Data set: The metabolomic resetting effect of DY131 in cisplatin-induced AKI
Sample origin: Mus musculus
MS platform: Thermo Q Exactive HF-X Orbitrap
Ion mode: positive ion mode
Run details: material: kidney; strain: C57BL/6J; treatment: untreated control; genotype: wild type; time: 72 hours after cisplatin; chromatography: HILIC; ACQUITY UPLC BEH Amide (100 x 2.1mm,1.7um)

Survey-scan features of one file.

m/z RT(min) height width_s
127.1 4.46 5.3e6 13
526.3 4.46 9.0e5 5
130.1 4.46 5.6e5 6
246.2 4.47 2.9e6 4
99.1 4.47 9.3e5 20
139.1 4.49 3.7e5 6
104.1 4.55 2.1e6 6
583.3 4.55 8.4e5 4
341.3 4.55 6.1e5 4
601.3 4.55 5.2e5 4
90.1 4.63 6.1e5 6
806.6 4.63 3.9e5 8
89.0 4.64 1.6e6 11
100.1 4.64 3.7e5 44
232.2 4.71 4.2e6 5
166.1 4.74 2.1e7 6
120.1 4.74 1.2e7 6
103.1 4.74 1.0e6 6
74.1 4.74 5.0e5 4
158.1 4.75 9.3e6 4
155.0 4.75 3.6e5 5
152.1 4.77 1.3e7 4
284.1 4.77 7.3e6 4
188.1 4.77 2.7e6 5
205.1 4.77 2.5e6 5
104.1 4.78 7.6e6 4
322.1 4.78 9.6e5 4
130.1 4.78 6.1e5 3
132.1 4.80 3.2e7 5
86.1 4.80 5.7e6 5
135.1 4.80 1.9e6 5
220.1 4.80 4.3e5 4
173.1 4.80 4.1e5 8
104.1 4.84 4.2e8 6
207.2 4.84 6.8e6 4
104.4 4.84 9.2e5 7
247.2 4.87 5.6e5 5
118.1 4.89 1.2e8 5
221.2 4.89 2.0e7 4
235.2 4.90 2.2e6 4
144.1 4.90 1.2e6 5
140.1 4.90 1.0e6 6
156.0 4.90 5.2e5 6
257.1 4.90 4.8e5 5
137.0 4.93 5.0e5 3
199.0 4.93 3.5e5 21
86.1 4.97 2.7e6 4
116.1 5.00 1.0e6 4
117.1 5.03 3.7e5 6
218.1 5.06 4.4e6 5
206.1 5.06 4.4e5 26
181.0 5.07 5.5e6 23
136.1 5.07 4.7e6 14
282.1 5.07 8.0e5 4
104.1 5.09 3.3e7 12
138.1 5.12 1.5e7 4
165.1 5.12 1.5e6 23
130.1 5.14 1.8e6 17
222.1 5.14 1.7e6 21
150.1 5.15 9.8e6 6
133.0 5.15 1.8e6 5
260.1 5.17 1.5e6 5
202.1 5.20 3.9e5 16
203.1 5.21 4.5e5 4
162.1 5.23 4.8e6 7
120.1 5.24 5.3e7 6
102.1 5.24 7.4e6 5
119.1 5.24 7.5e5 5
116.1 5.24 3.7e5 10
246.0 5.27 5.6e5 7
125.6 5.27 4.1e5 6
126.0 5.29 2.5e8 4
167.0 5.29 2.4e7 4
251.0 5.29 1.8e7 4
137.1 5.29 8.2e6 4
143.0 5.29 4.4e6 4
501.1 5.29 3.5e6 4
626.1 5.29 2.9e6 4
108.0 5.29 2.0e6 4
376.1 5.29 1.8e6 4
276.1 5.29 1.6e6 4
876.1 5.29 1.1e6 4
751.1 5.29 1.1e6 4
628.1 5.29 7.2e5 4
518.1 5.29 5.1e5 4
1001.1 5.29 3.9e5 4
270.0 5.29 3.5e5 5
187.0 5.30 1.7e6 4
113.0 5.30 1.5e6 6
160.1 5.30 5.2e5 3
154.0 5.30 4.0e5 6
226.1 5.32 4.2e5 5
262.2 5.33 6.2e5 3
271.2 5.33 4.0e5 4
395.0 5.35 4.6e5 8
212.1 5.36 7.7e5 4
148.1 5.38 7.5e5 5
118.1 5.39 1.6e7 6
203.1 5.39 2.1e6 5
229.2 5.39 1.4e6 5
